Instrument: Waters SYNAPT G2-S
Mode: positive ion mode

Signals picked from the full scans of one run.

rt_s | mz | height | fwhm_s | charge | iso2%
61 | 130.087 | 9.8e3 | 4 | 1 | -
61 | 172.097 | 9.3e3 | 4 | 1 | -
61 | 126.091 | 5.8e3 | 4 | - | -
61 | 305.089 | 5.5e3 | 3 | - | -
61 | 223.144 | 5.5e3 | 3 | - | -
61 | 225.123 | 4.9e3 | 4 | - | -
61 | 361.208 | 4.9e3 | 3 | - | -
61 | 289.115 | 3.8e3 | 4 | 1 | -
61 | 259.165 | 3.3e3 | 3 | - | -
61 | 249.123 | 3.1e3 | 4 | - | -
61 | 132.102 | 1.8e3 | 3 | - | -
61 | 179.118 | 1.6e3 | 5 | - | -
61 | 332.077 | 1.5e3 | 8 | - | -
61 | 311.135 | 1.4e3 | 5 | - | -
61 | 348.051 | 1.3e3 | 7 | - | -
61 | 314.066 | 1.1e3 | 10 | - | -
61 | 128.107 | 9.9e2 | 4 | - | -
61 | 363.069 | 7.3e2 | 5 | - | -
61 | 110.097 | 6.8e2 | 4 | - | -
61 | 260.113 | 6.7e2 | 9 | - | -
61 | 330.042 | 5.3e2 | 16 | - | -
62 | 150.055 | 8.8e3 | 3 | - | -
62 | 348.069 | 3.6e3 | 5 | - | -
62 | 485.990 | 3.0e3 | 3 | - | -
62 | 402.143 | 2.7e3 | 4 | - | -
62 | 501.964 | 2.7e3 | 3 | - | -
62 | 616.257 | 2.6e3 | 4 | - | -
62 | 210.076 | 2.0e3 | 4 | - | -
62 | 134.027 | 2.0e3 | 4 | - | -
62 | 107.049 | 1.8e3 | 3 | - | -
62 | 119.035 | 1.8e3 | 4 | - | -
62 | 298.092 | 1.8e3 | 5 | - | -
62 | 287.074 | 1.6e3 | 5 | - | -
62 | 184.043 | 1.5e3 | 6 | - | -
62 | 282.134 | 1.3e3 | 4 | - | -
62 | 202.107 | 1.1e3 | 3 | - | -
62 | 174.887 | 6.1e2 | 23 | - | -
62 | 158.913 | 6.1e2 | 6 | - | -
62 | 303.049 | 5.1e2 | 10 | - | -
62 | 220.919 | 4.6e2 | 9 | - | -
63 | 233.113 | 5.1e3 | 4 | - | -
63 | 186.076 | 4.6e3 | 4 | - | -
63 | 146.060 | 4.1e3 | 4 | - | -
63 | 237.087 | 3.5e3 | 4 | - | -
63 | 267.095 | 2.1e3 | 3 | - | -
63 | 291.147 | 2.0e3 | 5 | - | -
63 | 178.098 | 1.7e3 | 7 | - | -
63 | 176.038 | 1.7e3 | 4 | - | -
63 | 121.065 | 1.4e3 | 6 | - | -
63 | 255.096 | 1.1e3 | 5 | - | -
63 | 383.074 | 1.0e3 | 9 | - | -
63 | 118.086 | 8.5e2 | 9 | - | -
63 | 282.098 | 6.1e2 | 17 | - | -
63 | 138.091 | 5.5e2 | 5 | - | -
63 | 381.078 | 5.0e2 | 9 | - | -
63 | 172.061 | 5.0e2 | 6 | - | -
64 | 174.055 | 6.1e3 | 4 | - | -
64 | 215.103 | 2.8e3 | 5 | - | -
64 | 209.094 | 1.9e3 | 5 | - | -
64 | 483.121 | 1.1e3 | 6 | - | -
64 | 284.114 | 7.2e2 | 6 | - | -
64 | 145.105 | 4.4e2 | 17 | - | -
65 | 196.097 | 6.3e3 | 5 | - | -
65 | 158.081 | 5.1e3 | 5 | - | -
65 | 170.093 | 2.5e3 | 5 | - | -
65 | 150.102 | 1.5e3 | 6 | - | -
65 | 159.029 | 4.1e2 | 10 | - | -
67 | 127.039 | 8.7e3 | 4 | - | -
67 | 303.112 | 7.9e3 | 6 | - | -
67 | 168.065 | 6.3e3 | 5 | - | -
67 | 230.114 | 4.9e3 | 4 | - | -
67 | 140.082 | 4.7e3 | 9 | - | -
67 | 422.195 | 4.2e3 | 4 | - | -
67 | 132.102 | 4.1e3 | 5 | - | -
67 | 205.053 | 3.9e3 | 4 | - | -
67 | 302.182 | 3.9e3 | 4 | - | -
67 | 222.080 | 3.9e3 | 5 | - | -
67 | 108.045 | 3.7e3 | 5 | - | -
67 | 110.060 | 3.2e3 | 6 | - | -
67 | 152.071 | 2.2e3 | 6 | - | -
67 | 229.064 | 1.5e3 | 12 | - | -
67 | 250.074 | 1.5e3 | 4 | - | -
67 | 243.072 | 1.2e3 | 5 | 1 | -
67 | 134.060 | 1.1e3 | 8 | - | -
67 | 207.075 | 9.2e2 | 4 | - | -
67 | 347.155 | 7.6e2 | 14 | - | -
67 | 432.092 | 5.8e2 | 6 | - | -
67 | 312.120 | 4.9e2 | 9 | - | -
67 | 296.161 | 4.8e2 | 6 | - | -
68 | 195.077 | 7.4e3 | 6 | - | -
68 | 321.081 | 3.7e3 | 7 | - | -
68 | 167.032 | 2.7e3 | 5 | - | -
68 | 125.071 | 1.9e3 | 5 | - | -
68 | 244.129 | 1.8e3 | 7 | - | -
68 | 126.055 | 1.8e3 | 9 | - | -
68 | 419.025 | 1.3e3 | 6 | - | -
68 | 381.020 | 1.0e3 | 6 | - | -
68 | 456.712 | 8.0e2 | 6 | - | -
69 | 289.049 | 8.1e3 | 4 | - | -
69 | 243.044 | 6.4e3 | 4 | 1 | -
69 | 307.060 | 6.3e3 | 4 | - | -
69 | 100.076 | 3.4e3 | 14 | - | -
69 | 170.081 | 2.4e3 | 6 | - | -
69 | 186.021 | 2.2e3 | 7 | - | -
69 | 188.092 | 2.0e3 | 6 | - | -
69 | 261.054 | 1.9e3 | 4 | - | -
69 | 301.085 | 1.9e3 | 5 | - | -
69 | 143.082 | 1.7e3 | 5 | - | -
69 | 261.099 | 1.3e3 | 9 | - | -
69 | 146.081 | 1.0e3 | 6 | - | -
69 | 200.128 | 8.4e2 | 5 | - | -
69 | 508.735 | 7.8e2 | 6 | - | -
70 | 175.108 | 8.7e3 | 4 | - | -
70 | 255.074 | 7.3e3 | 3 | - | -
70 | 215.139 | 5.8e3 | 4 | - | -
70 | 115.086 | 5.0e3 | 4 | - | -
70 | 453.079 | 3.5e3 | 5 | - | -
70 | 114.066 | 3.0e3 | 4 | - | -
70 | 302.066 | 2.3e3 | 5 | - | -
70 | 208.100 | 2.3e3 | 3 | - | -
70 | 221.081 | 2.2e3 | 6 | - | -
70 | 171.113 | 1.9e3 | 8 | - | -
70 | 204.123 | 1.8e3 | 4 | - | -
70 | 198.124 | 1.8e3 | 5 | - | -
70 | 251.103 | 1.6e3 | 5 | - | -
70 | 318.041 | 1.6e3 | 8 | - | -
70 | 432.148 | 1.4e3 | 4 | - | -
70 | 341.047 | 1.3e3 | 5 | - | -
70 | 139.087 | 1.2e3 | 5 | - | -
70 | 438.112 | 1.1e3 | 3 | - | -
70 | 230.102 | 8.6e2 | 14 | - | -
70 | 224.129 | 8.5e2 | 4 | - | -
70 | 305.063 | 4.9e2 | 10 | - | -
70 | 212.128 | 4.8e2 | 10 | - | -
70 | 151.086 | 4.2e2 | 7 | - | -
71 | 198.075 | 9.1e3 | 4 | 1 | -
71 | 148.040 | 7.6e3 | 4 | - | -
71 | 265.085 | 6.9e3 | 4 | 1 | -
71 | 382.149 | 6.5e3 | 6 | 1 | -
71 | 193.101 | 6.3e3 | 4 | - | -
71 | 200.103 | 6.2e3 | 4 | - | -
71 | 258.134 | 4.4e3 | 7 | - | -
71 | 230.139 | 2.5e3 | 8 | - | -
71 | 277.147 | 2.5e3 | 13 | - | -
71 | 219.080 | 1.8e3 | 4 | - | -
71 | 179.081 | 1.7e3 | 4 | - | -
71 | 206.118 | 1.6e3 | 5 | - | -
71 | 171.077 | 1.5e3 | 4 | - | -
71 | 282.144 | 1.2e3 | 10 | - | -
71 | 492.254 | 1.1e3 | 5 | - | -
71 | 182.093 | 8.9e2 | 4 | - | -
71 | 356.181 | 8.7e2 | 4 | - | -
71 | 315.114 | 5.1e2 | 7 | - | -
71 | 332.109 | 4.7e2 | 8 | - | -
71 | 303.044 | 4.5e2 | 16 | - | -
71 | 167.118 | 4.1e2 | 11 | - | -
72 | 342.082 | 2.6e3 | 3 | - | -
72 | 262.018 | 2.4e3 | 5 | - | -
72 | 242.114 | 1.7e3 | 7 | - | -
72 | 154.050 | 1.7e3 | 4 | - | -
72 | 119.016 | 1.5e3 | 6 | - | -
72 | 327.101 | 1.4e3 | 3 | 1 | -
72 | 124.076 | 1.3e3 | 4 | - | -
72 | 302.134 | 9.9e2 | 7 | - | -
72 | 202.119 | 9.6e2 | 5 | - | -
72 | 295.163 | 8.3e2 | 5 | - | -
72 | 216.087 | 6.4e2 | 7 | - | -
72 | 572.748 | 5.2e2 | 5 | - | -
72 | 264.090 | 5.0e2 | 5 | - | -
72 | 165.066 | 4.5e2 | 6 | - | -
73 | 240.036 | 7.3e3 | 4 | - | -
73 | 230.114 | 5.6e3 | 4 | - | -
73 | 313.151 | 4.5e3 | 5 | - | -
73 | 353.084 | 3.4e3 | 4 | - | -
73 | 294.154 | 3.1e3 | 13 | - | -
73 | 147.046 | 2.2e3 | 4 | - | -
73 | 325.150 | 1.8e3 | 3 | - | -
73 | 114.055 | 1.3e3 | 10 | - | -
73 | 235.108 | 1.3e3 | 5 | - | -
73 | 174.021 | 1.1e3 | 8 | - | -
73 | 389.215 | 9.3e2 | 3 | - | -
73 | 146.027 | 7.6e2 | 12 | - | -
73 | 357.176 | 6.1e2 | 5 | - | -
74 | 173.092 | 7.8e3 | 3 | - | -
74 | 482.150 | 7.4e3 | 3 | - | -
74 | 127.087 | 6.2e3 | 3 | - | -
74 | 170.045 | 5.3e3 | 7 | - | -
74 | 343.161 | 5.2e3 | 4 | - | -
74 | 232.129 | 5.0e3 | 3 | - | -
74 | 169.061 | 5.0e3 | 7 | - | -
74 | 226.069 | 4.6e3 | 4 | - | -
74 | 313.052 | 3.1e3 | 4 | - | -
74 | 303.071 | 2.6e3 | 4 | - | -
74 | 158.118 | 2.2e3 | 9 | - | -
74 | 214.107 | 2.1e3 | 3 | - | -
74 | 240.086 | 2.0e3 | 6 | - | -
74 | 243.080 | 1.5e3 | 5 | - | -
74 | 225.038 | 1.3e3 | 4 | - | -
74 | 237.085 | 7.9e2 | 10 | - | -
74 | 529.225 | 7.5e2 | 6 | - | -
74 | 389.166 | 6.7e2 | 6 | - | -
74 | 219.125 | 4.3e2 | 5 | - | -
74 | 139.039 | 4.1e2 | 18 | - | -
75 | 184.108 | 5.5e3 | 4 | - | -
75 | 254.112 | 5.5e3 | 4 | 1 | -
75 | 301.139 | 5.2e3 | 5 | - | -
75 | 237.124 | 4.4e3 | 4 | - | -
75 | 159.065 | 2.6e3 | 3 | - | -
75 | 156.113 | 2.5e3 | 5 | - | -
75 | 110.060 | 2.2e3 | 4 | - | -
75 | 262.087 | 1.9e3 | 3 | - | -
75 | 137.045 | 1.8e3 | 6 | - | -
75 | 240.123 | 1.1e3 | 4 | - | -
75 | 261.145 | 9.8e2 | 4 | - | -
75 | 339.118 | 9.8e2 | 5 | - | -
75 | 288.102 | 9.4e2 | 8 | - | -
76 | 175.087 | 8.2e3 | 4 | - | -
76 | 212.103 | 7.9e3 | 4 | - | -
76 | 260.149 | 6.7e3 | 4 | - | -
76 | 122.026 | 6.4e3 | 7 | - | -
76 | 291.084 | 6.0e3 | 4 | - | -
76 | 255.144 | 4.8e3 | 3 | - | -
76 | 332.091 | 4.3e3 | 4 | - | -
76 | 158.060 | 3.4e3 | 4 | - | -
76 | 265.155 | 2.9e3 | 4 | - | -
76 | 142.066 | 2.8e3 | 4 | - | -
76 | 183.076 | 1.8e3 | 7 | - | -
76 | 600.263 | 1.6e3 | 5 | - | -
76 | 333.113 | 1.5e3 | 12 | - | -
76 | 279.094 | 1.1e3 | 15 | - | -
76 | 259.137 | 9.5e2 | 12 | - | -
77 | 184.097 | 8.7e3 | 4 | - | -
77 | 438.196 | 8.6e3 | 4 | 1 | -
77 | 456.207 | 4.7e3 | 8 | 1 | -
77 | 478.226 | 2.1e3 | 5 | - | -
77 | 156.066 | 1.3e3 | 4 | - | -
77 | 156.077 | 1.3e3 | 6 | - | -
77 | 269.113 | 1.1e3 | 7 | - | -
77 | 233.093 | 9.7e2 | 3 | - | -
77 | 224.055 | 8.6e2 | 6 | - | -
77 | 328.150 | 6.9e2 | 6 | - | -
77 | 298.178 | 4.5e2 | 5 | - | -
78 | 162.022 | 7.6e3 | 5 | - | -
78 | 542.255 | 6.8e3 | 3 | - | -
78 | 168.066 | 3.4e3 | 5 | - | -
78 | 228.086 | 2.3e3 | 4 | - | -
78 | 414.198 | 2.2e3 | 4 | - | -
78 | 289.088 | 2.0e3 | 8 | - | -
78 | 255.098 | 1.5e3 | 5 | - | -
78 | 181.134 | 1.2e3 | 4 | - | -
78 | 339.068 | 1.2e3 | 3 | - | -
78 | 320.171 | 9.6e2 | 6 | - | -
78 | 221.129 | 5.2e2 | 6 | - | -
79 | 140.071 | 8.3e3 | 4 | - | -
79 | 226.119 | 8.0e3 | 4 | - | -
79 | 233.113 | 6.7e3 | 7 | - | -
79 | 322.107 | 6.3e3 | 4 | - | -
79 | 136.076 | 6.0e3 | 4 | - | -
79 | 272.124 | 5.8e3 | 4 | - | -
79 | 195.077 | 5.2e3 | 4 | - | -
79 | 187.108 | 4.1e3 | 4 | - | -
79 | 173.056 | 3.8e3 | 3 | - | -
79 | 134.060 | 3.7e3 | 4 | - | -
79 | 207.116 | 3.0e3 | 4 | - | -
79 | 180.066 | 2.9e3 | 6 | - | -
79 | 119.049 | 2.6e3 | 3 | - | -
79 | 356.134 | 2.2e3 | 3 | - | -
79 | 188.092 | 2.1e3 | 4 | - | -
79 | 244.129 | 2.1e3 | 4 | - | -
79 | 312.117 | 1.7e3 | 6 | - | -
79 | 328.089 | 1.7e3 | 4 | - | -
79 | 121.065 | 1.5e3 | 6 | - | -
79 | 138.019 | 1.4e3 | 10 | - | -
79 | 308.161 | 1.4e3 | 9 | - | -
79 | 304.097 | 1.3e3 | 4 | - | -
79 | 246.135 | 6.9e2 | 8 | - | -
80 | 198.076 | 9.8e3 | 5 | - | -
80 | 132.012 | 7.3e3 | 5 | - | -
80 | 265.085 | 7.1e3 | 5 | - | -
80 | 192.033 | 4.8e3 | 5 | - | -
80 | 240.036 | 4.3e3 | 6 | - | -
80 | 160.097 | 3.2e3 | 3 | - | -
80 | 241.083 | 2.5e3 | 3 | - | -
80 | 425.203 | 1.9e3 | 4 | - | -
80 | 316.138 | 1.3e3 | 6 | - | -
80 | 252.089 | 1.2e3 | 8 | - | -
80 | 308.133 | 7.8e2 | 5 | - | -
81 | 296.160 | 6.9e3 | 6 | - | -
81 | 174.149 | 6.8e3 | 5 | - | -
81 | 160.076 | 5.8e3 | 4 | - | -
81 | 176.037 | 3.9e3 | 4 | - | -
81 | 399.125 | 3.6e3 | 6 | - | -
81 | 220.064 | 3.6e3 | 5 | - | -
81 | 293.114 | 2.9e3 | 7 | - | -
81 | 145.050 | 2.7e3 | 5 | - | -
81 | 147.044 | 2.6e3 | 4 | - | -
81 | 325.139 | 2.5e3 | 4 | - | -
81 | 171.113 | 2.2e3 | 7 | - | -
81 | 327.166 | 1.7e3 | 11 | - | -
81 | 179.071 | 1.2e3 | 6 | - | -
81 | 129.055 | 1.1e3 | 7 | - | -
81 | 208.061 | 1.1e3 | 5 | - | -
83 | 243.044 | 8.2e3 | 5 | - | -
83 | 210.076 | 8.2e3 | 4 | - | -
83 | 584.266 | 7.5e3 | 4 | - | -
83 | 167.081 | 6.7e3 | 6 | - | -
83 | 269.095 | 5.9e3 | 7 | 1 | -
83 | 195.113 | 5.6e3 | 5 | - | -
83 | 211.108 | 5.1e3 | 7 | - | -
83 | 175.108 | 4.5e3 | 4 | - | -
83 | 185.092 | 4.3e3 | 6 | - | -
83 | 310.176 | 3.5e3 | 9 | - | -
83 | 139.086 | 3.4e3 | 5 | - | -
83 | 286.176 | 3.2e3 | 6 | - | -
83 | 313.149 | 3.0e3 | 8 | - | -
83 | 130.086 | 2.7e3 | 7 | - | -
83 | 320.096 | 2.6e3 | 4 | - | -
83 | 261.054 | 2.5e3 | 5 | - | -
83 | 129.103 | 2.2e3 | 6 | - | -
83 | 191.082 | 2.2e3 | 11 | - | -
83 | 199.021 | 1.9e3 | 9 | - | -
83 | 284.129 | 1.6e3 | 10 | - | -
83 | 206.093 | 1.2e3 | 4 | - | -
83 | 148.076 | 7.5e2 | 7 | - | -
83 | 319.136 | 5.7e2 | 8 | - | -
84 | 170.082 | 7.0e3 | 5 | - | -
84 | 257.114 | 4.2e3 | 6 | - | -
84 | 178.086 | 3.4e3 | 5 | - | -
84 | 382.114 | 3.4e3 | 7 | - | -
84 | 198.113 | 2.9e3 | 6 | - | -
84 | 167.070 | 2.8e3 | 7 | - | -
84 | 144.048 | 2.6e3 | 4 | - | -
84 | 108.045 | 1.9e3 | 6 | - | -
84 | 305.134 | 1.9e3 | 7 | - | -
84 | 177.066 | 1.4e3 | 7 | - | -
84 | 271.074 | 1.4e3 | 7 | - | -
84 | 372.186 | 1.4e3 | 7 | - | -
84 | 327.117 | 1.2e3 | 7 | - | -
84 | 417.186 | 1.1e3 | 12 | - | -
84 | 329.144 | 1.1e3 | 10 | - | -
84 | 231.081 | 1.1e3 | 14 | - | -
84 | 240.135 | 1.0e3 | 7 | - | -
84 | 229.066 | 9.7e2 | 7 | - | -
84 | 259.128 | 9.7e2 | 11 | - | -
84 | 258.094 | 9.1e2 | 8 | - | -
84 | 270.145 | 8.8e2 | 9 | - | -
84 | 260.112 | 8.3e2 | 6 | - | -
85 | 302.171 | 9.3e3 | 4 | - | -
85 | 196.097 | 8.2e3 | 4 | - | -
85 | 118.086 | 6.7e3 | 6 | - | -
85 | 150.057 | 6.2e3 | 4 | - | -
85 | 268.166 | 5.9e3 | 3 | - | -
85 | 230.102 | 5.2e3 | 4 | - | -
85 | 272.113 | 5.2e3 | 6 | - | -
85 | 598.282 | 5.1e3 | 5 | - | -
85 | 251.102 | 4.2e3 | 7 | - | -
85 | 301.085 | 3.7e3 | 4 | - | -
85 | 198.124 | 3.0e3 | 8 | - | -
85 | 289.175 | 2.9e3 | 5 | - | -
85 | 165.102 | 2.5e3 | 9 | - | -
85 | 168.102 | 2.5e3 | 6 | - | -
85 | 336.120 | 2.3e3 | 4 | - | -
85 | 182.118 | 2.2e3 | 13 | - | -
85 | 286.140 | 1.3e3 | 7 | - | -
85 | 174.058 | 1.2e3 | 9 | - | -
86 | 194.067 | 8.2e3 | 5 | - | -
86 | 212.091 | 7.9e3 | 5 | - | -
86 | 163.087 | 7.9e3 | 4 | - | -
86 | 122.060 | 6.2e3 | 5 | - | -
86 | 162.022 | 6.0e3 | 4 | - | -
86 | 213.088 | 5.9e3 | 4 | - | -
86 | 553.261 | 4.8e3 | 4 | - | -
86 | 305.078 | 3.4e3 | 9 | - | -
86 | 215.139 | 3.2e3 | 8 | - | -
86 | 277.120 | 6.8e2 | 8 | - | -
87 | 182.081 | 9.2e3 | 8 | - | -
87 | 311.074 | 8.9e3 | 5 | - | -
87 | 171.065 | 8.6e3 | 3 | - | -
87 | 459.197 | 7.2e3 | 3 | - | -
87 | 180.102 | 6.1e3 | 3 | - | -
87 | 296.161 | 6.0e3 | 3 | - | -
87 | 294.108 | 3.6e3 | 10 | - | -
87 | 328.186 | 3.2e3 | 8 | - | -
87 | 294.181 | 2.8e3 | 9 | - | -
87 | 200.092 | 2.4e3 | 9 | - | -
87 | 114.066 | 2.4e3 | 20 | - | -
87 | 279.096 | 2.1e3 | 18 | - | -
87 | 291.154 | 2.0e3 | 10 | - | -
87 | 245.096 | 1.9e3 | 9 | - | -
87 | 329.180 | 1.8e3 | 10 | - | -
87 | 261.090 | 1.7e3 | 9 | - | -
87 | 268.136 | 1.7e3 | 8 | - | -
87 | 111.044 | 1.7e3 | 9 | - | -
87 | 139.039 | 1.6e3 | 8 | - | -
87 | 236.067 | 1.5e3 | 7 | - | -
87 | 344.098 | 1.2e3 | 8 | - | -
87 | 186.059 | 9.1e2 | 5 | - | -
88 | 244.118 | 9.1e3 | 7 | - | -
88 | 156.102 | 8.1e3 | 5 | - | -
88 | 190.087 | 6.1e3 | 6 | - | -
